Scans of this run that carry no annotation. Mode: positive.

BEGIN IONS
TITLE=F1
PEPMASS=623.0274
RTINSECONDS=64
623.034 999
621.326 120
616.939 117
614.419 245
590.146 145
580.609 110
558.004 124
555.145 96
542.007 145
541.010 230
540.007 971
511.081 170
496.009 135
478.003 149
476.270 149
455.993 181
450.762 170
434.789 145
426.079 156
415.973 106
413.970 167
400.944 152
373.106 138
371.970 170
370.871 117
365.098 138
358.846 149
351.965 163
331.968 156
312.182 96
292.865 220
254.928 106
248.990 142
167.999 198
END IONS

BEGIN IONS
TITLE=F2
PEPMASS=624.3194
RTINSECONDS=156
622.030 999
621.858 44
553.794 49
539.231 49
527.803 37
526.863 53
517.632 36
491.254 40
490.347 40
472.760 46
459.882 47
447.036 41
397.906 52
390.192 46
385.159 39
340.149 34
338.245 73
324.704 61
323.170 43
311.169 53
308.255 34
289.183 68
282.148 40
245.125 43
245.094 45
244.135 44
241.050 47
202.082 36
195.085 36
186.093 93
185.093 80
183.076 37
168.087 38
157.097 208
155.097 38
110.069 50
END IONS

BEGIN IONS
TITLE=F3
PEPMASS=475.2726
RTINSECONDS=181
475.269 119
452.280 121
418.711 116
415.180 132
409.243 130
401.192 118
382.208 143
357.226 116
326.170 121
314.731 119
294.182 147
274.169 118
244.134 119
243.134 205
231.106 119
230.122 123
229.118 346
217.117 163
215.141 268
211.107 118
202.128 136
201.123 999
193.149 114
187.075 116
184.093 118
183.121 138
175.105 138
173.130 217
169.089 116
156.105 165
141.105 125
130.125 125
129.103 114
113.068 123
99.136 166
97.043 147
END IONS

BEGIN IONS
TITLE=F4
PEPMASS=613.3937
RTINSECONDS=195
585.290 83
446.137 97
443.727 92
430.251 91
428.293 91
427.293 151
409.274 125
401.678 82
383.264 83
383.226 116
382.271 115
379.709 92
327.245 103
326.244 331
314.209 199
310.216 133
294.177 110
288.154 235
269.188 109
251.125 120
233.108 86
229.121 84
215.139 307
214.161 116
213.160 999
200.141 86
199.111 125
198.103 103
188.114 176
187.147 94
187.107 610
185.165 294
179.059 103
157.052 82
151.157 88
129.104 122
END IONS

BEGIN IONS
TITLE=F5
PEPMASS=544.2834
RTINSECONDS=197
542.282 63
537.281 63
525.792 67
462.239 66
457.737 62
425.207 64
417.236 86
415.243 114
406.203 101
405.873 224
367.192 87
363.847 65
358.185 67
348.204 73
335.241 76
318.185 62
263.134 89
255.164 69
255.109 76
242.150 102
211.139 92
206.100 93
205.098 770
203.104 92
203.072 89
192.065 94
189.075 168
188.071 999
187.144 62
183.147 188
173.128 75
166.086 67
159.090 437
116.073 62
101.076 69
99.874 69
END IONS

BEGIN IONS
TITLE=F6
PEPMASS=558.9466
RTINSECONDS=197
504.181 142
486.276 156
483.251 131
441.172 138
415.245 125
411.873 151
405.929 169
399.220 142
350.701 140
320.129 136
290.138 142
286.153 138
284.179 136
283.124 147
272.167 151
244.168 127
241.118 136
229.120 131
215.138 160
211.107 136
206.106 147
205.097 999
204.108 134
202.094 151
198.132 145
189.075 131
188.071 579
187.103 147
186.123 140
164.086 125
159.089 202
136.077 147
132.101 136
120.085 180
120.070 138
116.072 134
END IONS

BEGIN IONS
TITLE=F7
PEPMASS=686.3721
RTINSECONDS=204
585.212 81
458.225 92
442.190 88
440.213 327
434.678 85
430.230 131
425.276 129
412.221 128
386.195 81
378.675 97
370.144 80
345.140 375
342.234 75
331.158 82
328.132 92
327.130 999
301.117 82
288.153 90
286.175 102
285.137 82
283.140 112
244.092 701
234.105 98
229.155 384
228.070 99
216.099 121
215.143 110
211.145 81
201.145 76
186.139 80
143.088 83
141.089 81
136.074 122
118.089 99
113.069 82
102.056 80
END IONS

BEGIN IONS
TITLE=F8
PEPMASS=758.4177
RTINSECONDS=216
692.376 28
669.286 30
666.866 26
665.371 39
656.624 26
615.852 29
615.348 31
609.308 26
559.291 28
540.285 28
527.315 38
506.219 26
483.269 29
471.229 28
455.287 28
431.176 27
402.246 79
401.237 179
314.213 27
289.160 98
289.038 28
288.203 27
288.157 144
270.150 32
229.162 27
213.108 26
201.094 28
189.113 50
188.113 87
187.107 999
182.083 25
153.035 28
142.872 25
117.068 27
107.978 25
102.059 29
END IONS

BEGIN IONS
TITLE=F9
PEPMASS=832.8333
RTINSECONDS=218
823.373 76
798.299 70
719.745 81
713.254 97
712.341 64
692.402 68
683.752 110
672.341 75
663.027 71
656.120 73
611.198 79
594.274 106
573.282 68
572.292 122
551.986 95
541.287 81
482.299 68
459.231 110
429.102 71
422.245 62
413.173 94
409.235 73
401.232 71
374.210 79
349.169 92
330.237 132
328.221 62
308.130 91
240.132 79
230.155 280
229.156 999
211.142 79
205.057 92
181.060 89
132.101 108
116.070 73
END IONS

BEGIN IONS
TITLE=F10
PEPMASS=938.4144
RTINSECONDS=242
832.076 104
814.815 100
799.050 90
785.516 83
747.437 110
726.725 81
653.285 79
622.974 94
613.376 104
583.247 81
550.342 98
544.287 77
541.393 110
527.031 108
488.341 75
484.742 126
464.219 90
444.318 130
443.310 149
442.315 256
441.305 999
411.288 85
411.183 98
373.856 134
371.147 79
365.110 83
341.184 90
332.175 116
311.218 92
311.151 128
310.208 108
244.124 106
244.093 100
232.168 128
231.174 151
107.888 122
END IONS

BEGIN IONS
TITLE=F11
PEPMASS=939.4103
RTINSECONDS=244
937.498 65
853.375 81
732.439 77
722.323 68
711.349 65
700.256 164
655.402 68
648.651 96
629.786 81
581.838 68
563.997 68
511.299 78
510.140 68
503.298 104
457.185 80
442.307 221
441.307 999
413.703 77
402.229 69
365.099 63
319.155 71
316.158 101
310.213 65
296.155 62
294.075 63
274.130 72
269.114 62
254.092 74
249.107 83
234.114 128
232.178 132
231.169 186
215.141 74
212.143 90
211.165 78
211.138 66
END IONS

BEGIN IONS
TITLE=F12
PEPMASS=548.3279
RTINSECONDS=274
524.320 132
512.233 144
505.172 189
489.278 144
458.758 139
444.871 130
444.715 144
401.196 177
395.962 135
376.285 135
367.096 132
355.156 139
342.243 135
342.198 139
336.866 151
314.199 137
284.085 135
275.091 154
269.159 205
268.162 156
256.177 139
251.164 151
241.124 161
230.159 151
229.155 999
213.148 132
201.075 146
183.031 156
173.126 170
158.122 175
155.115 137
155.087 170
129.098 151
120.078 132
120.063 132
119.085 187
END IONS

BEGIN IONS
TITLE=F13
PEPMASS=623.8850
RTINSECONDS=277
622.122 50
622.030 999
621.873 39
493.255 42
472.220 38
456.245 40
440.216 40
437.184 38
407.772 41
392.256 47
374.152 38
372.205 41
357.125 42
341.955 42
305.254 41
302.171 60
286.135 39
268.130 55
258.150 46
258.102 42
253.148 39
217.076 48
215.139 330
213.238 43
201.124 38
200.106 38
199.110 42
190.133 40
188.145 146
187.144 524
185.093 46
171.116 76
157.089 57
154.882 40
142.119 72
132.104 50
END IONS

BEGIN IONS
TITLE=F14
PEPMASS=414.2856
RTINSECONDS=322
324.196 87
323.182 82
291.150 113
289.163 87
286.132 91
285.130 81
276.124 96
268.124 300
267.122 999
249.087 82
242.178 79
225.132 121
220.177 215
219.174 477
219.130 93
215.085 91
212.142 110
205.129 110
170.070 82
165.093 87
164.116 81
163.108 260
162.154 79
159.077 146
156.979 79
149.060 294
135.082 153
129.054 79
119.084 881
108.087 91
107.085 121
107.049 190
106.081 91
104.064 101
101.064 141
86.881 90
END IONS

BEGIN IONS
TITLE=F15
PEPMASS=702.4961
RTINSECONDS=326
683.461 67
657.286 70
608.788 89
602.268 70
585.238 82
582.860 101
538.807 71
498.289 89
457.121 89
449.347 85
444.276 83
438.209 65
427.276 95
424.233 83
408.709 70
319.894 88
310.265 70
290.280 74
289.289 111
288.359 79
288.290 999
286.338 123
282.155 70
281.141 104
278.903 92
261.152 83
244.125 68
221.863 62
221.142 73
203.101 74
195.144 62
195.094 92
183.160 82
125.000 68
120.083 102
106.086 73
END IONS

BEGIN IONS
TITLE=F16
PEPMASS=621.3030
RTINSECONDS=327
558.027 503
540.010 999
495.130 391
473.205 510
455.299 440
363.283 747
361.272 559
358.968 370
357.053 363
341.313 433
310.260 489
296.130 426
288.937 363
283.022 943
242.200 412
232.920 391
227.102 412
213.209 447
213.078 475
209.130 433
201.159 363
200.100 398
169.133 419
167.074 405
164.005 363
160.118 384
159.086 440
149.130 363
148.057 447
147.113 433
136.076 384
133.104 391
132.082 370
129.105 454
96.045 384
86.022 475
END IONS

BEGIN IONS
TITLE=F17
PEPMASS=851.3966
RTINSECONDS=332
847.398 95
808.016 120
766.386 133
743.991 102
723.776 124
716.256 115
680.983 127
632.851 98
580.208 91
566.335 95
521.352 120
506.169 146
486.227 102
455.146 113
454.731 118
438.197 251
437.192 999
414.277 102
406.184 151
384.142 113
338.275 104
328.191 104
321.196 155
314.132 115
313.195 133
276.954 113
247.153 89
238.121 102
217.066 104
214.150 109
213.076 149
205.048 127
204.085 120
189.120 93
147.077 109
138.052 102
END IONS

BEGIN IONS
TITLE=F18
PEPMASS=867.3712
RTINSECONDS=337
694.263 39
677.692 31
585.029 32
577.496 35
542.313 30
528.177 35
520.335 39
501.260 30
474.238 28
470.406 33
455.850 35
455.295 37
455.173 60
454.171 309
454.124 36
453.234 73
453.167 999
453.121 29
437.191 122
423.977 38
419.361 28
416.216 31
415.221 53
410.727 29
382.090 28
381.982 32
376.859 32
361.189 33
357.154 35
323.169 33
315.133 30
311.975 39
300.283 35
297.695 43
207.097 39
118.074 36
END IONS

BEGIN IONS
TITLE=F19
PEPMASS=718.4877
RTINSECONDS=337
693.363 56
517.948 46
475.213 45
439.061 53
437.195 145
417.251 53
387.319 46
339.705 67
335.221 67
321.042 54
309.309 44
307.226 58
306.293 98
305.337 67
305.285 269
304.283 999
302.308 74
302.274 52
283.294 58
266.144 47
265.266 48
256.263 52
246.078 45
226.126 55
225.117 50
215.137 50
205.111 50
203.840 45
202.053 45
199.187 55
184.073 93
177.112 49
166.081 46
159.112 51
129.105 49
114.090 49
END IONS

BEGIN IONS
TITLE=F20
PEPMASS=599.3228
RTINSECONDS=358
517.298 192
483.244 258
483.071 174
459.241 186
410.281 159
402.986 189
402.272 162
342.315 180
341.307 999
340.291 657
339.339 216
339.290 795
331.182 195
325.284 159
317.063 189
295.183 174
268.058 222
266.258 324
265.244 171
221.919 213
203.120 162
200.052 192
196.180 195
171.111 156
170.083 186
165.165 165
155.010 573
140.070 261
132.105 180
127.038 180
122.060 198
111.123 204
110.067 177
109.104 162
109.029 216
104.109 192
END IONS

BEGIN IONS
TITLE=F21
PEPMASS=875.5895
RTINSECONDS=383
832.995 22
605.539 24
603.538 29
588.237 22
578.527 22
577.521 136
576.500 20
544.423 30
544.336 59
522.360 22
504.355 19
502.326 20
486.368 27
473.249 25
440.300 57
439.386 23
439.304 342
438.384 22
438.300 999
437.252 20
421.292 24
420.287 72
395.760 20
395.251 38
364.259 56
324.207 25
285.300 26
284.353 23
284.296 70
267.288 44
266.283 41
198.053 19
184.070 60
155.012 43
142.026 21
136.076 20
END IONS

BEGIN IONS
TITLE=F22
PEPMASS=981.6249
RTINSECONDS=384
922.008 98
672.287 115
665.281 138
642.157 124
638.244 142
570.353 100
567.420 98
548.368 169
548.297 135
548.214 226
546.345 178
545.345 564
544.434 162
544.342 999
523.380 127
522.359 591
509.376 113
502.308 104
501.231 98
485.269 193
482.365 115
477.257 100
467.201 111
460.274 104
433.234 113
394.141 107
341.307 135
327.281 102
315.215 124
185.167 120
184.071 162
172.129 95
143.116 109
112.049 113
104.109 153
102.063 111
END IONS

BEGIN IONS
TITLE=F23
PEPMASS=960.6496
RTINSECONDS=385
865.496 104
762.458 101
606.314 108
574.402 110
570.260 127
562.308 115
548.317 124
544.351 320
527.284 136
526.189 104
524.351 131
523.360 382
522.354 999
522.293 143
518.321 122
506.322 124
505.356 124
504.345 140
486.337 163
482.343 189
480.311 283
460.250 140
453.351 104
450.671 110
440.292 159
438.338 108
438.289 124
436.305 122
420.286 104
352.270 143
342.305 101
341.214 129
304.123 99
204.059 115
184.073 108
104.106 212
END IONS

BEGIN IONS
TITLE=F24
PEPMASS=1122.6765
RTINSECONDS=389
1119.883 115
1080.020 70
899.416 68
853.710 65
644.374 65
628.363 70
596.368 80
583.295 84
562.311 63
560.314 74
548.297 74
546.334 67
545.335 79
544.333 482
535.369 121
532.324 94
526.388 77
524.355 318
523.496 63
523.455 82
523.356 207
522.437 77
522.355 999
521.288 63
505.359 63
504.337 142
487.753 127
483.368 68
482.344 128
481.356 96
451.172 104
412.223 60
301.052 67
245.107 92
106.046 108
104.108 279
END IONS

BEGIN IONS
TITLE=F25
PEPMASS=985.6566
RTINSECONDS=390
779.383 140
640.233 151
638.992 127
628.279 133
572.363 166
548.294 138
545.333 146
544.331 200
529.325 146
526.285 161
526.151 143
523.360 390
522.464 221
522.357 999
514.259 140
510.363 133
506.326 182
505.346 302
504.408 130
504.305 489
483.421 182
482.360 419
482.311 140
480.340 198
464.318 442
462.247 133
442.111 130
439.291 193
419.166 127
368.338 130
358.158 140
341.301 187
341.158 130
218.092 127
192.059 154
104.106 159
END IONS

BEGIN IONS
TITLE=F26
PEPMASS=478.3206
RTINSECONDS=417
478.322 999
476.252 53
453.219 41
449.288 44
434.264 48
404.404 47
396.088 42
349.246 62
342.305 54
341.304 86
340.946 50
339.226 50
337.285 46
326.342 75
314.752 46
309.328 58
308.333 95
292.978 42
266.135 57
254.158 60
245.048 47
236.061 55
211.127 48
211.084 62
210.103 47
195.002 41
194.114 46
189.167 52
185.126 41
184.072 47
172.965 48
147.115 42
140.068 44
137.135 60
119.089 55
115.042 62
END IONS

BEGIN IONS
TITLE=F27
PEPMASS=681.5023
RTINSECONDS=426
568.385 57
467.119 48
401.261 49
387.124 47
352.249 69
350.369 50
350.289 84
349.287 58
349.181 64
324.181 47
323.198 51
306.236 79
305.257 59
238.105 60
214.785 49
211.116 51
210.111 115
195.118 156
194.114 999
192.099 76
181.134 55
181.107 60
180.099 384
169.037 62
165.114 322
164.105 96
151.147 72
150.090 197
148.173 48
136.073 128
132.993 66
124.075 48
123.061 93
110.021 53
108.043 84
94.029 47
END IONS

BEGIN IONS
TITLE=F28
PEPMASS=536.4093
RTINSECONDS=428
519.398 139
496.409 148
419.260 136
365.129 145
349.221 194
332.219 185
332.081 179
314.231 233
293.211 148
285.067 270
279.242 179
278.262 182
277.083 179
270.311 157
265.176 136
263.208 142
256.263 164
247.087 185
242.246 179
241.217 245
240.107 148
237.190 166
237.156 176
226.934 136
224.107 136
209.087 164
207.103 254
191.179 188
185.085 206
184.074 342
167.984 218
163.153 179
133.081 148
125.001 179
105.111 164
104.107 999
END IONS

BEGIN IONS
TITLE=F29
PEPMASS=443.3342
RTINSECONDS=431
443.333 999
441.347 73
441.246 102
437.189 103
427.768 77
377.280 68
374.317 68
359.265 73
355.204 107
345.198 72
341.235 102
329.207 77
319.216 87
317.983 67
295.282 85
291.255 82
271.309 70
271.132 78
266.277 72
262.161 98
260.294 88
226.180 113
213.029 77
198.974 65
191.184 97
191.033 65
176.994 68
165.124 80
163.147 110
133.085 97
129.134 93
124.933 95
121.100 95
118.113 87
113.072 98
101.037 93
END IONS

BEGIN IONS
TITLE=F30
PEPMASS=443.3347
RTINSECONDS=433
443.335 999
427.321 69
400.321 58
397.867 71
363.221 65
359.262 57
357.249 64
350.072 76
340.355 80
339.227 71
337.194 58
329.202 67
324.339 69
312.306 75
285.182 84
282.168 57
271.241 61
259.126 60
234.875 79
225.159 76
209.102 58
193.053 66
185.161 72
182.118 71
180.175 84
175.013 72
172.114 81
163.014 86
162.129 65
156.017 57
155.068 97
151.113 72
150.981 79
140.070 58
122.084 102
121.098 81
END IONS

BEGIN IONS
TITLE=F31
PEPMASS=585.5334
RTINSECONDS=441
523.319 119
455.274 93
397.371 115
357.238 86
347.255 104
343.232 82
328.267 116
322.275 102
314.322 100
309.126 89
308.290 88
307.256 270
307.219 102
305.257 306
304.262 999
303.247 191
302.306 157
302.247 387
301.141 165
286.322 99
284.306 100
280.182 82
278.882 96
270.315 224
267.219 113
265.257 108
263.141 107
236.074 99
229.092 105
175.123 105
161.138 85
134.090 108
133.834 89
133.087 174
131.089 85
106.073 115
END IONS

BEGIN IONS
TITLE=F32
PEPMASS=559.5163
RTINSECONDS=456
433.809 70
405.172 75
350.272 65
349.272 56
347.325 66
332.309 55
307.223 63
305.263 136
304.262 999
304.219 87
304.161 71
301.332 67
301.143 185
289.119 57
279.243 65
279.160 58
278.244 278
277.215 189
277.126 63
272.995 65
270.282 65
269.228 54
260.128 65
256.265 104
244.131 63
242.104 78
231.242 60
226.004 56
207.212 60
206.092 56
201.167 60
163.031 55
135.115 59
125.060 56
104.109 60
54.011 58
END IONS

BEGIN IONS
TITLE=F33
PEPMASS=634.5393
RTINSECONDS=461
567.306 124
549.616 118
379.299 132
363.233 115
357.268 134
356.386 126
356.236 122
354.272 348
353.267 999
352.255 233
352.119 126
351.390 130
351.308 183
351.247 214
335.121 124
321.247 136
320.232 153
320.195 115
307.258 124
305.247 151
304.263 170
303.154 134
301.144 120
282.292 149
262.097 126
256.082 113
247.866 124
207.215 147
199.135 145
193.144 120
184.071 256
175.100 124
158.968 126
157.124 143
150.132 122
139.114 122
END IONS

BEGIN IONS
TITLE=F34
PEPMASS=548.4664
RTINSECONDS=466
548.466 718
528.374 136
503.324 125
492.395 145
477.148 131
464.352 157
392.390 254
375.382 205
374.380 180
337.197 155
336.220 122
311.298 141
299.202 127
279.201 122
270.328 125
270.278 999
267.180 122
259.172 265
252.206 125
236.192 155
219.176 570
187.122 171
175.144 141
167.143 125
142.024 136
135.118 203
134.066 122
133.063 330
124.110 198
124.018 143
121.103 125
121.065 129
120.089 125
119.104 148
119.084 708
105.076 141
END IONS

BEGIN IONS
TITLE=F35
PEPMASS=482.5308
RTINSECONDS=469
482.527 999
471.720 114
468.574 114
465.511 102
464.522 209
425.180 102
412.318 109
404.365 134
391.309 132
374.149 100
366.411 123
341.306 107
339.216 182
321.194 102
313.288 114
291.711 107
286.315 102
282.319 127
270.273 114
268.300 114
260.793 104
258.277 111
254.282 316
254.244 118
243.126 159
241.218 152
215.127 123
212.235 109
209.200 134
200.230 127
185.083 182
177.097 136
162.048 114
133.088 118
119.092 102
97.098 109
END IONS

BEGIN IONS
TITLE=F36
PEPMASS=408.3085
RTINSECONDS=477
406.336 111
406.188 107
365.364 137
356.261 102
350.146 130
309.198 132
301.049 144
278.202 146
268.299 109
266.171 121
265.269 230
264.268 489
251.178 155
250.177 415
248.153 123
236.158 102
232.092 141
228.100 114
221.171 123
220.173 104
192.134 204
185.077 250
184.073 999
178.119 158
165.127 132
165.017 132
164.100 118
148.117 125
142.945 114
137.093 102
133.103 139
127.002 100
124.999 132
113.057 118
106.075 130
67.076 100
END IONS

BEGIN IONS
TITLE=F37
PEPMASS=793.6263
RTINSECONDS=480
790.625 36
741.358 38
655.549 61
651.545 51
492.484 35
477.405 33
436.346 31
412.272 34
409.329 41
408.308 71
407.296 34
363.305 51
351.147 31
268.179 30
267.181 33
266.171 54
253.166 30
251.177 31
250.178 241
249.199 31
249.171 64
237.170 31
236.162 104
222.182 53
221.174 120
219.204 39
209.130 38
207.143 36
187.084 31
186.078 81
185.075 271
184.118 32
184.073 999
156.109 32
138.824 30
137.082 30
END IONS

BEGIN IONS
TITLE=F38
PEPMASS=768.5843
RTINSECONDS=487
768.588 87
630.555 73
629.617 57
629.549 250
628.534 66
627.532 162
556.529 56
506.486 76
483.533 92
482.523 71
414.187 56
408.304 66
385.274 66
379.163 56
366.132 91
362.303 76
341.307 83
282.281 53
266.175 70
238.066 60
222.178 70
221.176 89
206.148 54
204.083 127
193.143 54
185.078 113
184.073 999
177.089 56
169.071 57
168.064 66
165.091 53
164.009 54
138.053 111
129.012 62
125.000 90
91.007 59
END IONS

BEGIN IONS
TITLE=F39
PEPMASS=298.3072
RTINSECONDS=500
298.310 399
296.292 52
284.298 50
277.870 54
272.817 47
263.214 54
258.276 119
258.242 65
257.265 141
256.263 999
254.284 66
252.139 42
243.283 43
239.254 95
238.254 47
223.206 40
219.206 49
198.103 41
193.190 44
177.164 50
173.147 57
159.140 53
151.093 50
149.127 55
146.104 44
144.135 55
141.128 65
139.104 51
135.113 49
125.060 47
113.137 52
109.100 39
102.086 56
101.063 65
97.068 60
93.101 49
END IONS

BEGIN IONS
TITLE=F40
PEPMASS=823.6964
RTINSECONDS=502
820.607 38
748.894 47
640.555 47
510.567 79
482.531 35
481.256 38
480.379 41
478.462 50
463.389 37
462.384 38
439.286 42
425.344 157
424.441 57
424.406 33
424.344 370
423.428 109
423.344 999
421.358 95
416.971 41
381.982 41
362.305 45
335.254 47
334.312 51
289.281 34
280.205 36
268.217 38
253.274 50
200.902 44
186.079 33
185.076 170
184.072 370
183.211 36
181.094 35
168.072 44
164.008 41
129.136 43
END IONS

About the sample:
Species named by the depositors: Pseudomonas aeruginosa group
Acquired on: maXis
Study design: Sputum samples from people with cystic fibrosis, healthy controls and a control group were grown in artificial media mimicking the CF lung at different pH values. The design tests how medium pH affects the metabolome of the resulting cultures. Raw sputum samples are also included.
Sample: material: sputum (uncultured); health: cystic fibrosis
Study: WinCF pH Experiments
